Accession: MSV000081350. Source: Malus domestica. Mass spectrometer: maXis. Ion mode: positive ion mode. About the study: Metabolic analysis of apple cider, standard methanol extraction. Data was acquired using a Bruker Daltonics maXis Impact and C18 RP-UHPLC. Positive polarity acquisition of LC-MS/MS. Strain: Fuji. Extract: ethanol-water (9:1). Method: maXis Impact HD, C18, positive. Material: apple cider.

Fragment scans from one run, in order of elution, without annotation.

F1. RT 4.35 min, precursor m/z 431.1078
331.0503:100 107.0488:94 349.0602:71 313.0398:26 169.0510:22 332.0534:20 275.0929:18 350.0665:10 295.0298:10 108.0527:7 243.0180:7 239.0555:7 127.0394:6 202.1097:5 247.0520:5 314.0403:5 225.0100:4 263.0580:4

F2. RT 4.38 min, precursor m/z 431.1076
107.0493:100 331.0475:96 349.0612:73 169.0510:36 275.0935:25 137.0604:19 313.0380:17 248.0620:15 202.1075:13 261.0273:13 350.0607:11 273.0718:10 202.0604:10 319.1053:9 332.0521:8 123.1172:8 263.0782:7 133.0680:7

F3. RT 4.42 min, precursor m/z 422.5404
149.0129:100 131.0018:62 221.0345:58 167.0229:45 277.0607:38 203.0244:26 239.0447:16 98.9760:9 112.9922:9 347.0215:9 393.9669:9 107.0498:8 413.9724:8 415.9681:7 116.9844:6 329.9607:6 134.9951:6 278.0631:6

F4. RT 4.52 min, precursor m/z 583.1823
147.0452:100 107.0502:16 287.0916:15 558.0146:15 148.0479:7 275.0889:7 239.0456:6 181.0509:6 541.3156:6 151.0092:6 149.0135:5 423.1478:5 277.0560:5

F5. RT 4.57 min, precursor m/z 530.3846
530.3850:100 512.3732:6 116.1068:5 149.0139:5 367.0984:4 187.1466:4 202.1067:3 383.0155:3 221.0312:3 173.1359:2 185.0087:2 277.0575:2

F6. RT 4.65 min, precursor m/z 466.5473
131.0015:100 239.0444:94 149.0150:91 221.0348:90 161.0111:58 98.9742:57 167.0231:55 219.0188:53 107.0503:45 207.0237:35 128.9866:35 143.0961:34 179.0208:34 202.1076:34 201.0062:33 189.0074:32

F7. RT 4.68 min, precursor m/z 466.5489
98.9743:100 189.0089:82 149.0128:64 131.0015:60 239.0442:59 191.0234:57 102.0906:53 143.0064:50 110.9765:48 158.9970:46 209.0337:43 149.0607:42 134.9978:40 219.0220:38 167.0238:34 221.0334:33 201.0094:32 203.0256:31

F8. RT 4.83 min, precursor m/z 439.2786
439.2796:100 239.0437:12 221.0345:6 277.0622:5 257.0526:5 203.0209:4 202.1080:3 281.0563:3 98.9764:3 275.0258:2 259.0492:2 143.0938:2

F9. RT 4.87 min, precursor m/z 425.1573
181.0502:100 149.0122:54 131.0020:46 167.0231:41 287.0927:32 107.0496:31 221.0336:31 277.0600:25 425.1594:19 139.0376:18 163.0422:15 193.0514:15 288.0941:12 203.0243:11 239.0394:8 331.9514:7 98.9753:7 116.9852:7

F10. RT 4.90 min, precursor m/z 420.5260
149.0121:100 131.0018:93 221.0335:62 181.0518:45 167.0235:41 277.0602:29 287.0912:28 203.0252:23 107.0498:20 139.0391:17 393.9673:11 185.0129:9 119.0018:9 112.9900:9 163.0386:8 413.9760:8 98.9746:8 239.0420:8

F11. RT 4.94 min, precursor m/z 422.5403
149.0127:100 131.0022:89 167.0236:65 221.0329:51 277.0587:50 203.0240:26 239.0454:22 181.0508:21 133.0658:13 393.9704:13 98.9753:12 112.9936:10 331.9545:10 223.0487:10 185.0128:9 116.9854:8 119.0023:8 413.9767:8

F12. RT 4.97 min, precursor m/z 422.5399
149.0125:100 131.0018:94 167.0236:75 221.0345:59 203.0217:32 277.0589:30 116.9856:15 112.9923:15 393.9710:13 98.9759:12 223.0495:10 351.9601:9 239.0479:8 150.0155:7 100.9895:7 297.9893:7 415.9744:7 134.9931:7

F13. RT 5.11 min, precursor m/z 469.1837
469.1846:100 133.0658:76 98.9749:37 149.0129:37 239.0434:31 319.1151:30 189.0094:29 221.0355:27 116.9840:27 161.0128:25 191.0248:25 170.9982:21 131.0007:19 110.9756:19 167.0285:16 182.9962:15 158.9980:15 237.0273:14

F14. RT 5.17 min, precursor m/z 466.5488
98.9773:100 239.0465:59 116.9867:58 221.0344:56 149.0111:45 170.9947:45 131.0011:42 319.0067:41 146.9973:36 337.0292:35 161.0111:35 189.0105:30 257.0533:28 393.0916:27 245.1527:26 191.0224:26

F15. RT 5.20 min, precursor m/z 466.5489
221.0349:100 239.0445:97 98.9753:94 257.0580:79 189.0071:51 131.0032:42 191.0237:38 149.0093:37 170.9986:36 163.0383:35 247.0440:35

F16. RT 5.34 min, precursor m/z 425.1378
181.0500:100 131.0014:92 149.0120:89 221.0332:54 107.0500:42 277.0609:37 167.0236:32 287.0905:21 98.9751:20 203.0221:20 163.0395:19 139.0382:16 393.9698:15 182.0518:13 239.0439:12 112.9922:12 185.0123:12 278.0656:9

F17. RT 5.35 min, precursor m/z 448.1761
181.0502:100 287.0938:34 107.0491:30 133.0656:19 139.0392:19 163.0383:13 193.0513:11 221.0331:9 182.0514:7 239.0489:7 288.0945:6 174.0922:6 98.9751:5 149.0111:5 131.0024:5 257.0537:5 189.0060:5 144.0817:5

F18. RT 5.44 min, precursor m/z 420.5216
131.0017:100 149.0114:99 167.0237:63 221.0345:39 277.0592:25 98.9748:17 203.0204:15 239.0469:14 393.9747:12 112.9905:10 413.9785:8 181.0510:7 223.0516:7 187.0262:7 231.0208:6 308.9954:6 415.9672:6 274.9288:6

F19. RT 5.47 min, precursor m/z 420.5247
131.0022:100 149.0125:91 167.0224:66 221.0339:38 277.0574:21 203.0221:18 239.0432:17 98.9769:14 223.0482:14 393.9740:9 134.9950:9 249.0267:8 289.9423:8 116.9863:7 86.9742:7 222.0374:7 133.0657:7 169.0169:6

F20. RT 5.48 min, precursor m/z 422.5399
131.0018:100 149.0122:90 167.0230:70 221.0327:43 203.0225:39 277.0583:22 393.9678:17 116.9868:14 98.9747:13 112.9911:13 239.0412:13 133.0643:10 185.0099:10 269.9354:10 223.0538:8 150.0175:7 415.9731:7 413.9782:7

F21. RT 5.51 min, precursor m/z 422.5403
149.0134:100 131.0013:87 167.0233:70 221.0333:47 277.0615:23 203.0226:22 239.0455:20 112.9910:17 393.9690:15 98.9748:14 185.0325:12 331.9522:12 351.9578:9 269.9392:8 307.9986:8 415.9709:8 133.0627:7 289.9432:7

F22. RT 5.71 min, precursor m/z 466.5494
98.9744:100 239.0464:88 149.0145:60 221.0327:57 167.0232:48 191.0224:42 161.0150:39 203.0212:38 131.0021:38 257.0539:38 219.0149:35 189.0057:31 170.9969:30 155.0068:28

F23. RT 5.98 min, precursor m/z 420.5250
149.0125:100 167.0233:65 131.0016:57 221.0340:38 277.0617:16 203.0230:13 239.0465:12 98.9745:11 150.0160:9 413.9757:8 331.9526:7 223.0498:7 112.9905:7 151.0089:7 100.9904:7 373.9654:6 213.0382:6 393.9613:6

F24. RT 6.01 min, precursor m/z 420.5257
149.0126:100 131.0014:73 167.0234:56 221.0326:36 239.0422:23 98.9749:15 223.0490:11 277.0555:11 116.9867:10 112.9900:9 203.0263:8 100.9907:6 226.9749:6 393.9740:6 331.9501:5 134.9970:5

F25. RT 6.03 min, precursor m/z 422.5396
131.0017:100 149.0128:79 167.0232:43 221.0336:30 277.0608:20 223.0498:14 203.0239:11 239.0442:11 119.0029:10 98.9766:10 112.9929:10 395.9692:9 351.9562:7 247.9323:7 353.9576:6 185.0074:6 289.9447:6 249.0290:6

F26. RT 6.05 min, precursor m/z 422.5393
149.0131:100 131.0016:80 167.0231:56 221.0337:41 277.0627:22 203.0247:17 239.0460:14 98.9758:14 112.9913:12 393.9710:11 132.0026:9 289.9435:9 223.0501:9 116.9877:8 269.9336:8 134.9946:8 331.9535:7 58.9632:7

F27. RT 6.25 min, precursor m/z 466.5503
149.0131:100 239.0418:77 98.9765:69 167.0203:66 116.9845:55 189.0085:53 191.0226:50 170.9950:48 134.9982:41 131.0074:39 177.0075:39 221.0364:38 143.0055:37 158.9983:37 415.9664:33

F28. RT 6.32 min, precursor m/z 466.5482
98.9766:100 239.0428:63 170.9973:56 149.0124:56 134.9987:52 191.0204:49 257.0576:46 161.0136:44 221.0320:40 116.9865:37 283.0755:33 255.0314:32 128.9846:32 207.0184:30

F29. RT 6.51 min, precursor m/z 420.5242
149.0121:100 131.0015:92 167.0227:35 221.0337:27 112.9906:18 98.9772:15 185.0125:14 119.0031:14 239.0435:13 277.0536:13 203.0237:11 413.9710:10 331.9554:9 249.0260:9 247.9314:9 150.0160:9 125.9901:7

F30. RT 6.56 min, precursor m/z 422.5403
149.0139:100 131.0016:82 167.0231:72 221.0334:51 277.0646:18 203.0219:17 98.9752:16 415.9738:13 239.0451:12 393.9690:12 112.9906:11 351.9604:9 223.0508:9 331.9462:8 169.0165:8 205.0348:8 377.0215:8 269.9304:8

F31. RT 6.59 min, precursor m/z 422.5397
149.0127:100 131.0022:98 167.0226:54 277.0592:22 221.0335:21 239.0438:14 98.9757:14 415.9766:11 100.9891:11 351.9604:9 393.9684:9 191.0260:8 203.0232:8 267.9420:8 331.9509:7 257.0589:7 297.9928:6 289.9475:6

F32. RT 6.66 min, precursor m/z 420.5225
149.0133:100 131.0015:75 167.0233:52 221.0315:27 277.0653:19 203.0252:18 393.9695:15 239.0472:14 151.0131:12 415.9713:11 112.9913:11 223.0518:9 185.0332:8

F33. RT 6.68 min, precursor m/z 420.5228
131.0026:100 149.0130:87 167.0221:41 221.0328:39 277.0603:21 415.9714:16 203.0224:15 239.0418:13 393.9722:11 112.9907:10 331.9510:10 257.0537:9 351.9646:9 247.9333:9 191.0202:8 98.9737:8 257.0073:8

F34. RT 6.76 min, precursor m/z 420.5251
149.0128:100 131.0019:60 167.0235:52 221.0328:36 287.9469:15 239.0413:14 203.0219:13 277.0603:10 119.0007:10 223.0489:9 100.9933:9 413.9782:9 98.9732:8 269.9314:6

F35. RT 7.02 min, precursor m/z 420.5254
149.0115:100 131.0016:90 167.0222:49 221.0317:35 239.0460:25 277.0672:19 223.0502:16 112.9908:13 98.9754:12 265.0645:12 377.0179:11 203.0226:10 134.9968:8

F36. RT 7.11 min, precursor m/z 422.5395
131.0022:100 149.0136:85 167.0234:49 277.0601:16 221.0334:16 239.0429:12 98.9754:11 112.9893:11 203.0204:10 265.0592:9 185.0329:9 245.9354:9 169.0205:8 223.0523:8 318.0000:8 168.0280:7

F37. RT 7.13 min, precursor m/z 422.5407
131.0023:100 149.0130:98 167.0228:70 221.0347:37 239.0417:28 223.0524:25 393.9754:20 134.9954:14 371.9672:13 112.9916:13 277.0594:13 289.9530:9 98.9751:9

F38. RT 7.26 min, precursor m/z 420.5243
131.0014:100 149.0129:88 167.0243:42 257.0555:23 221.0360:19 239.0474:18 277.0572:13 287.9494:13 112.9943:12 223.0483:11 100.9923:11 289.9443:11 393.9735:10 207.0199:9

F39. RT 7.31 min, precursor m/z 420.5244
131.0012:100 149.0130:64 167.0236:39 221.0363:22 223.0472:17 239.0455:15 116.9844:11

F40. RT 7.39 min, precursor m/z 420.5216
149.0120:100 131.0025:69 167.0229:42 239.0436:27 221.0358:20 223.0475:19 393.9675:14 112.9902:12 179.0252:11 203.0268:9

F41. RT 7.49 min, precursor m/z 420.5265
149.0126:100 131.0023:96 167.0230:58 221.0368:38 98.9757:25 112.9907:22 169.0167:17 393.9719:17 239.0472:15

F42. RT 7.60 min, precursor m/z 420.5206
131.0010:100 149.0122:91 167.0213:45 223.0511:33 221.0347:31 239.0450:23 151.0094:19 351.9505:17 100.9916:15

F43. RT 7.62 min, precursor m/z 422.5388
149.0137:100 131.0022:86 167.0233:65 98.9756:40 221.0319:33 100.9905:25

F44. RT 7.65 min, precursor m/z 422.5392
131.0014:100 149.0125:95 167.0209:35 203.0223:26 223.0483:26 257.0538:23 239.0465:21 98.9752:20 112.9909:20 221.0515:17 134.9995:16 321.1459:16 119.0005:16 221.0333:15

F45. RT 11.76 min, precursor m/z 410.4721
410.4740:100 184.9788:20 135.0030:16 207.0251:8 205.0678:7 90.9767:6

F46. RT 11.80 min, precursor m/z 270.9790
135.0037:100 205.0709:21 184.9812:6 203.0522:5 115.9613:5 88.0777:4

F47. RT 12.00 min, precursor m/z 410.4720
410.4726:100 184.9820:18 135.0026:16 205.0689:6 85.1047:4 207.0275:4

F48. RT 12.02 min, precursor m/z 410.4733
410.4726:100 184.9806:14 135.0029:13 136.0056:7 205.0699:5 227.0571:4

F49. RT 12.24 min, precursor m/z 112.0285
97.0094:100 93.0218:77 59.9318:71 101.9487:47 99.9487:44 82.9802:43 72.9372:38 57.9369:35 56.9666:30 102.9544:28 106.0149:26 88.0038:26 90.9444:22 98.0071:22 94.9436:17 108.9592:16 100.9919:16

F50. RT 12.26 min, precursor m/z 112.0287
56.9669:100 101.9501:86 97.0106:78 82.9819:78 93.0198:66 99.9482:65 59.9321:58 100.9458:57 72.9360:56 100.9916:54 57.9346:52 84.0150:51 90.9475:47 98.9753:41 106.0141:38 103.9446:31 87.0028:29 102.9571:28

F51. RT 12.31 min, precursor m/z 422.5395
131.0021:100 149.0121:96 167.0235:38 98.9757:18 393.9689:15 331.9518:14 119.0013:13 112.9919:12 415.9740:12 351.9599:11 373.9654:10 228.9955:9 116.9859:9 150.0156:8 134.9963:8 289.9453:8 349.9633:8 297.9880:8

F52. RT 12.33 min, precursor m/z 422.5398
149.0124:100 131.0023:81 167.0226:48 98.9761:12 112.9909:12 116.9855:7 289.9391:7 413.9749:6 415.9728:6 393.9637:6 297.9934:5 86.9772:4 164.9880:4 331.9524:4
